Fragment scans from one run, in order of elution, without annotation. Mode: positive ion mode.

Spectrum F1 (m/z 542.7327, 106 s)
122.9247:0.708
206.8858:1.000
290.8470:0.207

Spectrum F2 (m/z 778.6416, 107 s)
122.9246:0.471
190.9122:0.095
206.8858:1.000
274.8730:0.343
290.8470:0.884
358.8347:0.064
374.8093:0.028
442.7956:0.051
458.7670:0.029

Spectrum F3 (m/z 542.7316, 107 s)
122.9247:0.691
206.8858:1.000
290.8470:0.217

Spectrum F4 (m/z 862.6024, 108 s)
122.9245:0.319
190.9121:0.029
206.8857:0.827
274.8729:0.308
290.8469:1.000
358.8345:0.091
374.8091:0.039
442.7948:0.106
458.7700:0.056
745.8924:0.020

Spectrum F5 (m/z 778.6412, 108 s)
66.9959:0.023
122.9246:0.454
190.9124:0.087
206.8859:0.910
259.8681:0.029
265.2798:0.025
274.8732:0.340
290.8471:1.000
358.8355:0.088
374.8093:0.046
442.7965:0.057
458.7719:0.034

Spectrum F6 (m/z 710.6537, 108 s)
122.9247:0.310
206.8858:1.000
239.8389:0.054
290.8470:0.784
358.7288:0.061

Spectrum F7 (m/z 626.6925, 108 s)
50.8995:0.046
87.9759:0.068
122.9247:0.481
137.1320:0.076
206.8859:1.000
290.8467:0.687

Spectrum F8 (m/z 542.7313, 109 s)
122.9246:0.592
206.8858:1.000
254.7179:0.042
290.8462:0.208

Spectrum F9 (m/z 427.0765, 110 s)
102.1322:0.046
142.8736:0.051
158.9965:0.091
170.9953:0.068
173.8239:0.054
189.0069:0.082
201.0069:0.093
219.0174:0.143
243.0181:0.234
261.0284:1.000
265.0229:0.162
273.0278:0.089
279.0385:0.629
291.0385:0.257
321.0492:0.439
382.1805:0.054
399.0796:0.081
427.0745:0.178

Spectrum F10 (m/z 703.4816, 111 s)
118.0863:0.138
235.1649:1.000
352.2439:0.217

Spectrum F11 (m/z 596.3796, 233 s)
118.0865:1.000
169.1891:0.061
596.3788:0.744

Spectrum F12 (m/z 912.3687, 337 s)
72.8893:0.058
79.9545:0.064
102.0374:0.144
129.1560:0.067
139.9012:0.063
146.0268:0.584
164.0371:0.312
220.0271:0.215
238.0365:0.315
313.1956:0.066
396.0596:1.000
792.7070:0.075
830.1721:0.079
851.3903:0.069

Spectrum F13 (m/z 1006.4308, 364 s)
120.0809:0.479
136.0757:1.000
159.0909:0.091
181.0964:0.072
188.0703:0.104
200.0704:0.130
205.0970:0.175
209.0922:0.115
292.1290:0.513
299.1385:0.151
327.1331:0.087
344.1602:0.566
372.1551:0.117
394.1756:0.073
413.1830:0.067
431.1926:0.330
617.2705:0.146
618.2560:0.105

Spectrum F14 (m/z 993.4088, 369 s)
71.8962:0.023
126.8311:0.023
262.9508:0.025
347.0731:0.338
439.0018:0.027
475.5406:0.024
493.2941:0.091
523.1038:0.035
647.4639:0.025
669.3250:0.054
732.8105:0.030
817.3757:1.000
993.4084:0.390

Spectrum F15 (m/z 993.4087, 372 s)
347.0725:0.296
493.2921:0.095
506.6880:0.047
643.1553:0.044
669.3277:0.115
709.1489:0.052
817.3757:1.000
993.4111:0.334

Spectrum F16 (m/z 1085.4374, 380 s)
163.0388:1.000
175.1493:0.036
180.0665:0.027
181.0496:0.035
185.1333:0.035
219.1380:0.061
242.9966:0.096
260.9380:0.027
289.0717:0.097
325.0926:0.088
379.2999:0.055
387.0356:0.040
407.2943:0.254
425.3047:0.370
453.2993:0.159
601.3467:0.030
611.3104:0.033
747.0179:0.033

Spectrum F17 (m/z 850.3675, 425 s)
73.9754:0.051
82.8703:0.079
102.0378:0.175
113.9159:0.054
120.0907:0.062
127.0011:0.068
141.0182:0.056
146.0270:0.626
160.0242:0.075
164.0372:0.356
220.0287:0.203
238.0377:0.422
246.2981:0.067
336.7537:0.076
396.0585:1.000
534.4386:0.067
573.4867:0.101

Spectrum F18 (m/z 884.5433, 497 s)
474.2030:0.031
506.2303:0.037
533.2147:0.148
534.2233:0.076
545.2180:0.282
547.2347:0.170
548.2362:0.114
562.2575:0.061
574.2211:0.039
593.2757:0.078
594.2784:0.073
605.2390:0.274
606.2464:0.257
607.2536:0.168
608.2584:0.135
852.5148:0.060
866.5303:0.067
884.5424:1.000

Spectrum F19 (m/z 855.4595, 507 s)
200.0529:0.048
220.2255:0.036
264.9684:0.086
282.9795:0.282
283.0187:0.054
300.9897:0.128
313.2744:0.086
317.1787:0.085
335.2569:0.130
359.0350:0.041
559.3967:0.039
577.2351:0.737
595.2462:0.161
599.2189:0.677
617.2271:0.080
618.2545:0.043
822.6252:0.044
855.4594:1.000

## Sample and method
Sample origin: Atriplex canescens
MS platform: Orbitrap Fusion
Study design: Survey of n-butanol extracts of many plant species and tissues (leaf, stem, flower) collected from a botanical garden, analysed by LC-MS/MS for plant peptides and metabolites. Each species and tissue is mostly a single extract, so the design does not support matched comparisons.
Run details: material: leaf; setting: botanical garden, adult live plants
Study: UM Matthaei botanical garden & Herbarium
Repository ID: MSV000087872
